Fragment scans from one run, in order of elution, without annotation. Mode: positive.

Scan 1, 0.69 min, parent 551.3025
#1 129.102  4
#2 175.119  9
#3 211.108  5
#4 239.102  8
#5 370.197  7
#6 389.248  3
#7 413.251  8
#8 431.261  100
#9 432.264  17
#10 467.249  4
#11 515.282  14
#12 516.285  3
#13 551.303  9

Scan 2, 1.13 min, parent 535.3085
#1 175.119  11
#2 373.256  4
#3 397.256  6
#4 414.254  6
#5 415.266  100
#6 416.270  14
#7 499.288  13
#8 535.309  11

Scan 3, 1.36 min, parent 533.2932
#1 175.119  12
#2 371.240  9
#3 395.241  11
#4 413.251  100
#5 414.254  13
#6 497.272  3
#7 515.282  5
#8 533.294  20

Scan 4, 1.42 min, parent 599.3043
#1 129.102  3
#2 175.119  11
#3 372.188  4
#4 437.251  8
#5 461.251  11
#6 479.227  6
#7 479.261  100
#8 480.264  19
#9 503.261  3
#10 563.283  14
#11 564.286  3
#12 599.305  10

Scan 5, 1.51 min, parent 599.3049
#1 129.102  4
#2 175.119  12
#3 437.250  6
#4 461.251  9
#5 479.261  100
#6 480.264  19
#7 563.283  14
#8 564.284  3
#9 599.306  11

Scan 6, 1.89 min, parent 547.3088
#1 175.119  13
#2 229.155  4
#3 385.256  11
#4 409.256  12
#5 427.266  100
#6 428.270  16
#7 511.288  4
#8 529.298  5
#9 547.309  15

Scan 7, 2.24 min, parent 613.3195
#1 199.119  3
#2 231.113  5
#3 259.108  8
#4 380.193  6
#5 390.202  9
#6 451.266  7
#7 458.240  5
#8 475.267  4
#9 493.277  100
#10 494.280  20
#11 577.298  6
#12 613.319  32

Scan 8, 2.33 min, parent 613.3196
#1 129.104  6
#2 259.108  6
#3 279.134  27
#4 280.138  27
#5 281.140  6
#6 380.193  5
#7 390.202  8
#8 451.267  6
#9 458.240  5
#10 475.266  5
#11 493.277  100
#12 494.280  19
#13 577.298  6
#14 613.318  34

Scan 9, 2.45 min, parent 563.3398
#1 175.119  13
#2 401.287  5
#3 425.287  10
#4 443.298  100
#5 444.300  19
#6 467.298  3
#7 527.318  17
#8 528.322  4
#9 563.340  12

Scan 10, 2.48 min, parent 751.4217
#1 273.181  4
#2 293.113  5
#3 518.293  9
#4 589.367  5
#5 631.378  100
#6 632.381  24
#7 715.400  6
#8 751.420  26

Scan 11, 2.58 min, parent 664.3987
#1 169.134  8
#2 197.128  8
#3 213.123  56
#4 226.155  6
#5 254.150  11
#6 325.224  16
#7 353.218  28
#8 407.265  9
#9 424.292  20
#10 431.261  11
#11 452.287  19
#12 544.345  100
#13 545.348  19
#14 628.367  7

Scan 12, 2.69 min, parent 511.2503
#1 175.119  26
#2 213.123  19
#3 265.155  7
#4 271.140  5
#5 293.150  5
#6 300.167  6
#7 354.214  6
#8 369.224  74
#9 370.228  9
#10 422.240  8
#11 423.271  7
#12 450.234  5
#13 467.261  100
#14 468.264  18

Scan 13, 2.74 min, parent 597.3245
#1 175.119  12
#2 376.198  4
#3 435.272  6
#4 459.272  13
#5 477.282  100
#6 478.285  18
#7 561.303  17
#8 562.307  3
#9 597.325  9

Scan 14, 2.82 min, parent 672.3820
#1 116.071  5
#2 197.128  3
#3 213.123  100
#4 213.159  3
#5 214.127  7
#6 241.155  14
#7 251.150  8
#8 263.139  8
#9 297.181  5
#10 312.192  5
#11 325.176  3
#12 340.223  3
#13 409.172  11
#14 410.175  4

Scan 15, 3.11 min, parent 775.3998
#1 120.081  4
#2 128.107  33
#3 129.102  4
#4 166.086  3
#5 241.191  4
#6 245.186  19
#7 269.186  4
#8 287.197  100
#9 288.200  7
#10 323.197  16
#11 325.176  7
#12 371.218  4
#13 407.239  6

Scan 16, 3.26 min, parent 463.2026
#1 120.081  3
#2 130.065  4
#3 188.068  13
#4 196.094  7
#5 284.126  4
#6 325.152  16
#7 343.163  100
#8 344.166  13
#9 348.190  4
#10 359.160  10
#11 463.200  5

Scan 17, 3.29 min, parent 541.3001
#1 112.087  3
#2 158.092  5
#3 164.107  5
#4 175.119  35
#5 182.117  7
#6 249.196  3
#7 288.203  5
#8 295.202  17
#9 305.186  4
#10 323.196  5
#11 366.250  3
#12 479.298  11
#13 497.308  100
#14 498.311  20

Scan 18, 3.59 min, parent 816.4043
#1 136.076  7
#2 229.155  100
#3 230.158  7
#4 299.139  9
#5 321.181  11
#6 327.134  16
#7 328.223  7
#8 341.150  33
#9 369.145  46
#10 370.148  5
#11 425.171  37
#12 426.174  6
#13 435.155  6
#14 453.166  9

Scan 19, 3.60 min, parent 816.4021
#1 136.076  7
#2 229.155  100
#3 230.158  7
#4 299.139  9
#5 321.181  12
#6 327.134  15
#7 328.223  6
#8 341.150  31
#9 351.134  6
#10 369.145  44
#11 370.148  6
#12 425.171  36
#13 426.174  6
#14 453.166  9

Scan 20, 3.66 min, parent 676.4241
#1 443.298  10
#2 455.297  4
#3 514.371  3
#4 538.371  6
#5 556.382  100
#6 557.385  23
#7 640.403  9
#8 676.425  11

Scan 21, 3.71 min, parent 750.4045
#1 229.155  12
#2 251.150  32
#3 302.171  5
#4 342.238  15
#5 364.234  76
#6 365.182  5
#7 365.238  9
#8 392.144  6
#9 409.172  100
#10 410.175  11
#11 504.244  13
#12 522.255  90
#13 523.259  18
#14 592.382  16

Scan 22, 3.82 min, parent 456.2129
#1 166.086  100
#2 167.090  7
#3 194.081  5
#4 212.092  18
#5 297.127  19
#6 313.155  90
#7 314.158  12
#8 325.122  8
#9 341.150  26
#10 342.152  19
#11 343.114  5
#12 357.129  5
#13 359.161  14
#14 456.213  15

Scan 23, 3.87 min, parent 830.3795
#1 120.081  5
#2 162.091  6
#3 199.108  16
#4 227.103  53
#5 243.134  9
#6 261.145  6
#7 325.155  12
#8 340.186  5
#9 358.197  100
#10 359.201  9
#11 361.155  6
#12 391.165  7
#13 409.176  17
#14 521.259  6

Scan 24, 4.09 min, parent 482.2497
#1 166.086  89
#2 167.090  5
#3 194.081  5
#4 210.076  13
#5 212.092  4
#6 279.170  100
#7 280.174  11
#8 307.165  20
#9 323.160  7
#10 341.207  5
#11 438.260  9

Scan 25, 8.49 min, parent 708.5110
#1 123.080  4
#2 439.202  7
#3 495.266  73
#4 496.269  14
#5 551.328  100
#6 552.332  30
#7 607.391  71
#8 608.395  23
#9 663.454  17
#10 664.458  7

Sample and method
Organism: Methylibium sp. CF468
Acquired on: Q Exactive
Sample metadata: material: culture supernatant; method: C18 reverse phase, positive mode, Q Exactive; medium: R2A; extract: methanol-water (1:1); strain: Methylibium sp. CF468
Dataset: Populus trees 153 microbial isolates
MassIVE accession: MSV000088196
